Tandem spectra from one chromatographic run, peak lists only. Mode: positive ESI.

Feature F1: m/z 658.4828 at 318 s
101.096 (12), 115.073 (8), 117.089 (100), 122.109 (8), 135.081 (9), 148.081 (10), 157.127 (7), 173.110 (7), 175.132 (52), 176.137 (16), 233.174 (33), 234.175 (6), 252.189 (10), 265.140 (7), 349.249 (14), 409.718 (9), 465.350 (16), 493.256 (7)

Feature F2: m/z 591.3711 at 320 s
129.020 (9), 143.116 (9), 155.067 (11), 171.026 (9), 208.795 (8), 253.997 (8), 278.094 (10), 328.962 (9), 336.157 (8), 336.279 (7), 458.118 (8), 459.941 (8), 476.968 (8), 535.832 (8), 546.384 (9), 582.319 (8), 589.193 (8), 591.373 (100)

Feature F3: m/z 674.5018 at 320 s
99.072 (14), 113.961 (14), 117.088 (48), 118.981 (12), 175.129 (31), 223.112 (16), 233.165 (16), 270.851 (11), 283.122 (21), 327.206 (11), 463.031 (19), 465.326 (14), 487.325 (22), 657.483 (21), 662.027 (14), 674.511 (100)

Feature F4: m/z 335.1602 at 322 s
136.117 (9), 163.112 (9), 252.947 (6), 257.188 (7), 282.019 (8), 312.192 (6), 320.986 (8), 333.155 (7), 333.202 (8), 335.161 (100)

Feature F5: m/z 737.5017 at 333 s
117.091 (2), 118.090 (4), 129.102 (3), 191.127 (2), 203.115 (2), 214.866 (2), 233.175 (2), 241.028 (2), 305.014 (2), 309.193 (3), 379.193 (2), 403.044 (2), 436.005 (3), 659.199 (3), 714.163 (3), 734.538 (4), 735.551 (2), 737.506 (100)

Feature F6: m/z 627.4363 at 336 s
117.092 (18), 186.962 (7), 203.127 (9), 244.918 (16), 250.916 (10), 253.139 (8), 349.261 (7), 352.943 (7), 367.125 (7), 453.158 (7), 496.041 (7), 519.317 (9), 542.021 (12), 623.019 (10), 623.063 (7), 624.039 (100), 625.042 (8), 625.266 (7)

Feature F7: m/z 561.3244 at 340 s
120.080 (5), 195.176 (7), 242.285 (5), 261.170 (6), 267.174 (6), 314.843 (5), 331.068 (9), 399.189 (4), 462.293 (6), 493.776 (11), 515.327 (11), 516.319 (6), 536.206 (7), 537.018 (7), 558.355 (5), 558.374 (6), 561.329 (100)

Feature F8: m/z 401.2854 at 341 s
115.958 (8), 121.954 (9), 183.950 (7), 207.962 (5), 245.945 (5), 253.145 (7), 333.943 (7), 358.988 (9), 377.008 (7), 378.012 (7), 387.001 (8), 399.251 (10), 399.289 (6), 399.359 (7), 401.290 (100)

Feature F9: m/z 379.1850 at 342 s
84.081 (7), 99.120 (9), 145.022 (10), 151.097 (6), 151.977 (5), 155.082 (6), 157.117 (6), 227.194 (11), 233.977 (6), 259.085 (7), 263.061 (6), 270.183 (7), 335.278 (6), 336.178 (5), 349.192 (5), 377.145 (6), 379.188 (100)

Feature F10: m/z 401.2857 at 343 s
115.958 (15), 129.087 (6), 176.863 (5), 222.866 (5), 250.970 (5), 273.164 (5), 346.219 (5), 359.831 (9), 366.998 (6), 378.001 (4), 399.199 (5), 399.275 (13), 401.287 (100)

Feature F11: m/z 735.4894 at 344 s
115.074 (9), 182.106 (14), 225.089 (10), 228.002 (10), 288.909 (6), 297.932 (9), 467.010 (7), 546.917 (7), 560.148 (7), 618.044 (7), 624.210 (5), 634.981 (10), 636.994 (5), 659.753 (11), 716.533 (5), 735.489 (100)

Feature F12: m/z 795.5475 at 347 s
124.037 (6), 299.978 (7), 405.278 (6), 477.230 (11), 521.370 (6), 594.911 (9), 724.831 (9), 731.922 (5), 735.954 (6), 745.094 (8), 747.936 (7), 756.057 (7), 792.636 (6), 793.585 (8), 795.553 (100)

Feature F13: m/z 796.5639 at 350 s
141.073 (46), 319.193 (50), 336.018 (44), 381.195 (64), 395.141 (56), 431.246 (42), 540.002 (62), 561.342 (56), 563.376 (54), 619.017 (48), 622.592 (62), 677.444 (52), 695.039 (56), 729.932 (50), 731.929 (60), 748.976 (58), 774.453 (100), 792.616 (46)

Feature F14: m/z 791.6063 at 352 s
102.097 (62), 169.008 (43), 175.128 (84), 200.904 (41), 233.170 (95), 248.980 (39), 250.909 (44), 291.220 (52), 340.230 (56), 349.264 (43), 404.203 (49), 411.358 (44), 465.341 (46), 540.997 (46), 642.540 (56), 707.115 (48), 773.534 (43), 791.613 (100)

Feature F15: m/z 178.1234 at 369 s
91.056 (6), 97.989 (5), 119.050 (26), 134.968 (10), 155.936 (10), 178.120 (100)

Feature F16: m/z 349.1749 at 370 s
85.102 (12), 127.114 (12), 219.097 (6), 269.979 (6), 302.699 (11), 309.099 (10), 312.261 (8), 325.296 (11), 347.101 (7), 349.174 (100)

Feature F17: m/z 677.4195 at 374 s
117.091 (7), 160.069 (7), 338.207 (8), 339.713 (8), 349.174 (7), 349.252 (11), 371.169 (6), 371.216 (6), 379.281 (8), 383.258 (7), 402.257 (7), 569.000 (10), 573.359 (11), 589.365 (7), 631.399 (33), 674.975 (7), 675.509 (7), 677.410 (100)

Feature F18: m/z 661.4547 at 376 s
83.085 (8), 137.004 (9), 156.039 (9), 164.916 (7), 227.200 (13), 242.287 (7), 309.194 (5), 321.013 (7), 369.121 (6), 371.277 (8), 437.190 (5), 460.519 (6), 474.049 (8), 546.804 (12), 642.471 (7), 658.414 (5), 658.480 (18), 661.457 (100)

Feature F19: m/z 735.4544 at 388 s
128.070 (12), 155.094 (9), 210.996 (8), 254.136 (7), 298.090 (7), 342.862 (5), 345.199 (7), 375.254 (5), 387.370 (5), 437.195 (5), 663.444 (7), 691.445 (6), 733.556 (5), 735.454 (100)

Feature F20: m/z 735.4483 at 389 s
178.989 (8), 315.163 (8), 330.335 (6), 361.120 (7), 401.191 (8), 422.194 (10), 434.321 (9), 528.985 (8), 574.362 (6), 603.532 (6), 631.408 (9), 632.391 (7), 639.480 (7), 675.366 (6), 675.759 (6), 689.446 (19), 707.857 (9), 735.448 (100)

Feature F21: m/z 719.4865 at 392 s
222.950 (7), 331.200 (6), 350.885 (5), 421.229 (7), 483.346 (11), 496.948 (12), 521.019 (6), 567.947 (7), 593.172 (6), 622.055 (10), 658.099 (10), 697.033 (5), 716.363 (6), 719.496 (100)

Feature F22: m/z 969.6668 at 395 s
117.090 (8), 255.082 (7), 273.124 (6), 335.213 (8), 343.015 (5), 394.948 (10), 419.225 (8), 422.888 (5), 541.224 (7), 616.391 (6), 634.334 (7), 681.019 (7), 862.316 (7), 905.572 (8), 945.112 (6), 965.744 (7), 966.514 (8), 969.675 (100)

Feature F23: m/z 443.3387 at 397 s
207.973 (72), 210.119 (100), 403.778 (92), 441.365 (80), 441.402 (100)

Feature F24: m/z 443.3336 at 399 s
129.156 (8), 142.942 (9), 151.092 (6), 282.980 (5), 303.201 (5), 335.022 (4), 360.972 (5), 387.229 (5), 421.869 (6), 441.266 (5), 441.293 (5), 441.659 (7), 443.335 (100)

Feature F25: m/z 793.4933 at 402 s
89.058 (6), 117.089 (7), 147.067 (7), 173.128 (6), 230.897 (6), 235.096 (6), 347.234 (7), 349.264 (7), 392.771 (7), 437.204 (6), 528.273 (5), 569.648 (7), 689.423 (5), 711.217 (6), 747.506 (12), 789.563 (10), 790.556 (8), 793.492 (100)

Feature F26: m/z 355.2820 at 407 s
75.023 (4), 83.078 (4), 85.046 (4), 85.094 (4), 95.017 (4), 97.048 (3), 99.063 (4), 110.108 (4), 113.074 (4), 131.088 (3), 145.106 (5), 147.083 (3), 163.115 (4), 295.290 (9), 313.291 (12), 331.303 (14), 332.311 (3), 355.280 (100)

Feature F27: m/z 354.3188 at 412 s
77.003 (23), 85.044 (31), 97.102 (31), 98.048 (28), 147.089 (26), 149.100 (20), 163.117 (30), 230.142 (40), 308.919 (23), 311.195 (22), 313.299 (23), 322.097 (25), 331.298 (100), 335.870 (19), 354.319 (76)

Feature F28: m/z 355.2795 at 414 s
77.004 (12), 90.981 (6), 91.052 (6), 111.121 (10), 113.964 (5), 115.094 (5), 125.062 (6), 145.100 (4), 153.163 (6), 162.095 (6), 163.110 (7), 175.144 (6), 254.009 (6), 293.262 (5), 313.289 (13), 319.140 (5), 331.320 (9), 355.281 (100)

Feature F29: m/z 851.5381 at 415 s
87.043 (15), 101.002 (5), 184.073 (5), 203.989 (6), 205.095 (6), 368.285 (7), 439.101 (6), 440.092 (5), 516.964 (4), 599.038 (4), 759.502 (5), 793.375 (5), 805.524 (8), 806.531 (8), 806.742 (4), 847.592 (13), 848.571 (8), 851.531 (100)

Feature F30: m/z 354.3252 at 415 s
101.041 (11), 113.077 (12), 131.088 (11), 225.224 (14), 235.243 (13), 241.938 (14), 245.231 (17), 295.281 (30), 296.270 (17), 313.299 (31), 314.280 (14), 314.303 (11), 331.297 (100), 332.293 (11), 342.302 (16), 349.315 (11), 352.231 (13), 354.322 (56)

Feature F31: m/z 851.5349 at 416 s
87.047 (17), 88.046 (7), 149.094 (7), 299.029 (6), 352.793 (5), 415.312 (14), 471.075 (5), 612.361 (6), 697.458 (7), 702.730 (8), 706.438 (6), 747.511 (6), 793.193 (8), 805.522 (30), 815.084 (6), 834.569 (6), 847.595 (11), 851.532 (100)

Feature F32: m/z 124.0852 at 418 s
83.059 (9), 107.059 (6), 124.086 (100)

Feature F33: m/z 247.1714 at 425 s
107.965 (7), 124.087 (100), 125.087 (10), 148.086 (5), 165.115 (5), 203.142 (5), 206.134 (4), 245.093 (8)

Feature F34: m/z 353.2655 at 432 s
77.005 (19), 83.034 (11), 83.088 (16), 117.072 (12), 127.096 (7), 179.139 (8), 209.228 (8), 230.142 (9), 253.295 (12), 272.166 (12), 277.142 (8), 307.206 (8), 313.310 (24), 329.288 (9), 331.304 (52), 333.209 (8), 349.031 (8), 353.262 (100)

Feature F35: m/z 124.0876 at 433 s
124.039 (5), 124.086 (100)

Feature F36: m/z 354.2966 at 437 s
75.024 (10), 85.048 (9), 99.062 (10), 113.078 (16), 117.072 (8), 125.131 (10), 129.069 (16), 131.092 (19), 149.099 (11), 165.166 (12), 230.135 (9), 311.228 (9), 313.302 (39), 314.294 (17), 331.301 (100), 338.340 (14), 339.343 (9), 350.331 (9)

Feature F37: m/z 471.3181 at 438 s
87.044 (49), 109.099 (100), 169.987 (81), 190.904 (57), 242.287 (95), 417.247 (65), 468.463 (43), 469.317 (70)

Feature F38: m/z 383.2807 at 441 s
113.077 (7), 145.038 (7), 145.101 (12), 155.088 (7), 190.937 (5), 262.111 (9), 271.163 (10), 282.286 (6), 322.818 (4), 381.218 (7), 381.328 (7), 383.277 (100)

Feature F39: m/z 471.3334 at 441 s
87.043 (5), 161.119 (7), 175.130 (4), 194.938 (5), 217.961 (7), 250.073 (8), 450.823 (9), 469.282 (7), 469.440 (5), 471.331 (100)

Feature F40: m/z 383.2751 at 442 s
265.149 (9), 282.273 (11), 284.144 (6), 290.888 (7), 323.188 (7), 337.247 (8), 349.202 (5), 358.834 (9), 360.332 (5), 365.298 (6), 381.180 (6), 381.231 (19), 381.329 (15), 383.280 (100)

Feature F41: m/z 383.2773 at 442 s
95.029 (5), 128.101 (6), 143.015 (6), 147.115 (6), 205.196 (10), 227.100 (4), 237.115 (6), 324.788 (5), 340.876 (4), 363.317 (8), 381.228 (8), 381.329 (16), 383.274 (100)

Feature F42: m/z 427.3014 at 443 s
302.819 (7), 315.129 (6), 358.288 (5), 385.726 (10), 385.996 (5), 425.294 (6), 427.305 (100)

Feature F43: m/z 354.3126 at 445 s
75.027 (12), 77.003 (17), 83.084 (6), 85.098 (8), 96.014 (9), 103.049 (6), 121.065 (7), 135.085 (9), 147.096 (7), 239.216 (7), 313.289 (21), 314.297 (8), 315.291 (13), 331.304 (100), 331.835 (6), 332.303 (51), 350.310 (8), 354.315 (40)

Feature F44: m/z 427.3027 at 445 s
136.023 (5), 284.809 (8), 310.855 (5), 345.855 (4), 407.329 (4), 425.221 (6), 427.304 (100)

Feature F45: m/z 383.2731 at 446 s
91.054 (8), 124.118 (10), 143.009 (9), 213.108 (9), 343.854 (7), 383.275 (100)

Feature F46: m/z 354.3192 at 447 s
75.027 (12), 76.031 (7), 85.100 (7), 99.060 (7), 101.063 (7), 102.040 (7), 103.056 (7), 109.100 (8), 117.076 (10), 131.090 (23), 147.085 (15), 275.237 (8), 313.262 (10), 313.296 (34), 315.304 (15), 324.824 (8), 331.302 (100), 332.305 (37)

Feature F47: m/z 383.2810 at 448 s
227.169 (58), 335.167 (100), 336.835 (73), 341.310 (38), 349.213 (58), 365.331 (73), 381.337 (44)

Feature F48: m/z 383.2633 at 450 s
87.044 (56), 140.956 (34), 143.009 (52), 175.143 (48), 227.141 (68), 238.149 (100), 329.150 (46), 336.264 (46), 381.215 (80), 381.277 (76)

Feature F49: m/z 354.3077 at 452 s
77.007 (6), 99.056 (5), 121.068 (7), 131.087 (7), 156.133 (5), 161.117 (5), 195.109 (4), 203.105 (4), 275.245 (5), 293.272 (5), 295.224 (5), 295.277 (10), 313.291 (18), 314.296 (10), 315.308 (9), 331.303 (100), 332.302 (9), 349.323 (8)

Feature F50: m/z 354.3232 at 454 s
89.040 (7), 93.038 (7), 99.062 (18), 118.073 (11), 141.107 (6), 141.159 (10), 147.083 (14), 272.877 (9), 285.015 (6), 295.287 (6), 296.280 (6), 313.289 (52), 314.294 (18), 331.303 (100), 332.310 (36), 333.306 (9), 349.307 (7), 354.319 (33)

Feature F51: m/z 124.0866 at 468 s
123.093 (17), 124.035 (10), 124.086 (100), 124.118 (4)

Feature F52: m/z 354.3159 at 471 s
75.024 (23), 77.002 (30), 90.044 (8), 95.019 (13), 99.061 (7), 117.074 (8), 131.088 (11), 147.077 (12), 245.149 (8), 267.244 (11), 281.792 (7), 296.755 (9), 313.280 (7), 331.301 (100), 331.352 (9), 332.309 (31), 352.340 (11), 354.319 (93)

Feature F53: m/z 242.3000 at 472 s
85.102 (100), 185.079 (22), 193.161 (22), 236.866 (21)

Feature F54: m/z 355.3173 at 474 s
75.025 (7), 85.105 (6), 95.016 (9), 97.106 (7), 101.042 (6), 111.058 (8), 113.077 (7), 117.073 (26), 118.074 (6), 129.071 (11), 147.083 (12), 156.122 (6), 283.253 (7), 296.273 (8), 313.293 (28), 314.301 (10), 331.301 (100), 332.311 (35)

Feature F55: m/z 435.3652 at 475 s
85.098 (9), 98.984 (100), 99.989 (7), 103.049 (8), 197.012 (7), 203.110 (6), 216.188 (7), 225.132 (6), 267.176 (11), 268.175 (10), 283.086 (6), 349.279 (5), 433.295 (12)

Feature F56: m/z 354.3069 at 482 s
95.018 (16), 97.046 (7), 99.062 (9), 101.040 (9), 113.077 (12), 127.096 (11), 135.078 (8), 141.115 (8), 195.153 (10), 197.173 (9), 293.179 (12), 295.268 (7), 308.897 (7), 313.289 (17), 319.185 (7), 331.299 (100), 332.297 (24), 333.304 (7)

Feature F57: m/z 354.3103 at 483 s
75.026 (12), 77.009 (6), 87.042 (8), 99.062 (7), 131.089 (17), 143.087 (7), 145.101 (7), 189.104 (6), 295.280 (20), 310.909 (8), 313.285 (28), 314.299 (12), 321.321 (6), 331.300 (100), 332.305 (31), 349.934 (8), 352.290 (11), 354.313 (57)

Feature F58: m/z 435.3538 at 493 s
98.984 (100), 111.116 (4), 178.995 (3), 194.993 (8), 215.010 (4), 229.001 (9), 232.984 (3), 304.119 (3), 322.078 (3), 415.224 (4), 433.303 (10)

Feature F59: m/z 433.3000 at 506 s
80.973 (6), 98.983 (100), 164.986 (7), 179.001 (16), 180.979 (4), 195.999 (5), 207.010 (5), 210.989 (5), 213.006 (5), 267.171 (6), 336.800 (6), 366.209 (4), 413.835 (6), 431.039 (6), 431.192 (4), 431.272 (5), 431.360 (12), 433.303 (19)

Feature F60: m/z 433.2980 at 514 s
80.981 (7), 98.983 (100), 113.136 (5), 116.994 (5), 162.968 (6), 164.983 (10), 178.999 (16), 180.977 (8), 193.080 (5), 194.995 (5), 195.993 (5), 198.997 (5), 213.002 (5), 249.014 (5), 283.082 (7), 385.728 (5), 431.269 (8), 433.297 (30)

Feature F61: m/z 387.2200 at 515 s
149.135 (28), 163.149 (26), 205.197 (27), 213.160 (36), 219.111 (28), 225.046 (42), 226.048 (33), 266.114 (23), 299.069 (32), 339.336 (57), 341.197 (17), 344.795 (17), 385.250 (100)

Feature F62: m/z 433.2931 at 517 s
98.983 (100), 111.040 (4), 113.132 (4), 116.994 (8), 120.088 (4), 135.081 (6), 164.984 (7), 194.995 (16), 197.010 (5), 198.995 (4), 203.100 (4), 213.013 (5), 221.149 (4), 228.999 (7), 249.081 (4), 268.088 (4), 269.095 (4), 430.284 (4)

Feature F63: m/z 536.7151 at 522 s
81.029 (15), 99.082 (12), 108.082 (10), 117.089 (28), 175.131 (11), 223.059 (9), 254.250 (9), 256.146 (10), 256.259 (13), 273.184 (8), 281.273 (8), 282.278 (100), 283.281 (18), 300.067 (8), 313.214 (8), 329.272 (8), 533.373 (9), 534.577 (8)

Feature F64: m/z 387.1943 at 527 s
77.005 (9), 95.085 (7), 107.076 (6), 147.966 (7), 225.050 (8), 274.150 (9), 317.122 (6), 339.343 (16), 341.195 (5), 342.129 (8), 385.218 (5), 385.262 (20), 387.194 (100)

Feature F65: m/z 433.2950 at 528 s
87.040 (4), 98.984 (100), 116.996 (15), 147.082 (4), 179.005 (9), 194.997 (17), 198.991 (4), 210.987 (7), 213.006 (5), 214.996 (4), 229.946 (4), 229.998 (6), 230.977 (4), 231.013 (5), 267.179 (7), 417.345 (4), 431.333 (6), 433.299 (13)

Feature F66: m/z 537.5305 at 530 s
75.037 (6), 81.032 (9), 114.098 (10), 117.091 (14), 157.102 (10), 194.906 (9), 215.140 (10), 226.048 (8), 249.105 (10), 251.046 (13), 281.296 (35), 282.275 (100), 283.276 (18), 285.287 (7), 300.302 (9), 367.101 (10), 503.343 (8), 537.538 (71)

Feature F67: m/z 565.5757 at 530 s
83.084 (10), 87.045 (9), 117.091 (13), 140.051 (17), 157.105 (12), 183.167 (11), 233.175 (19), 258.032 (12), 281.154 (13), 282.276 (82), 283.276 (17), 310.309 (100), 311.309 (12), 327.331 (12), 329.207 (11), 432.984 (11), 522.022 (9), 562.327 (27)

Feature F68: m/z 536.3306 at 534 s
119.097 (9), 131.053 (9), 185.944 (9), 207.025 (9), 253.038 (17), 268.006 (12), 281.291 (39), 282.278 (100), 283.280 (20), 299.305 (11), 309.108 (21), 327.111 (10), 332.035 (8), 365.163 (39), 421.229 (12), 476.294 (8), 477.295 (23), 478.286 (12)

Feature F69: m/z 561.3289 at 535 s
87.041 (5), 117.094 (10), 173.094 (4), 281.295 (11), 282.276 (100), 299.303 (11), 309.325 (9), 310.195 (6), 310.312 (87), 311.307 (10), 322.206 (6), 327.343 (9), 499.406 (6), 516.320 (7), 557.412 (6), 559.385 (22), 559.536 (10), 561.326 (28)

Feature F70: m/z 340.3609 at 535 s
81.068 (9), 95.086 (9), 129.106 (6), 158.149 (7), 186.187 (12), 255.108 (8), 321.317 (6), 337.987 (6), 338.346 (11), 340.356 (100)

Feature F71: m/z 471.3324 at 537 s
113.096 (6), 119.085 (8), 134.079 (5), 137.039 (6), 163.079 (10), 165.120 (6), 175.132 (6), 210.121 (8), 309.326 (8), 351.297 (5), 426.291 (5), 432.353 (5), 452.414 (5), 469.354 (6), 471.327 (100)

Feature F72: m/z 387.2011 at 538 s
83.048 (10), 119.086 (7), 133.091 (5), 260.784 (8), 274.695 (10), 321.310 (7), 339.217 (8), 339.348 (6), 385.217 (8), 385.256 (33), 385.292 (14), 387.202 (100)

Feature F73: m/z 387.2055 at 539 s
100.075 (5), 167.061 (5), 168.046 (6), 227.079 (7), 267.782 (6), 281.248 (6), 283.160 (7), 285.134 (7), 339.328 (7), 340.357 (6), 341.191 (24), 349.244 (5), 385.251 (24), 385.343 (11), 387.201 (100)

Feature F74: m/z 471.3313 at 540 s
104.096 (11), 119.085 (11), 125.131 (9), 149.061 (8), 164.029 (8), 171.016 (9), 187.033 (10), 251.063 (9), 284.817 (11), 287.802 (7), 303.050 (8), 361.190 (7), 369.110 (6), 427.157 (7), 468.336 (9), 468.547 (8), 469.203 (7), 471.333 (100)

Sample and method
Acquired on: maXis
Study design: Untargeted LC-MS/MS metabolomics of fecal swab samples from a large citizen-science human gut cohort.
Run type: blank
Dataset: AmericanGut3K dataset
Accession: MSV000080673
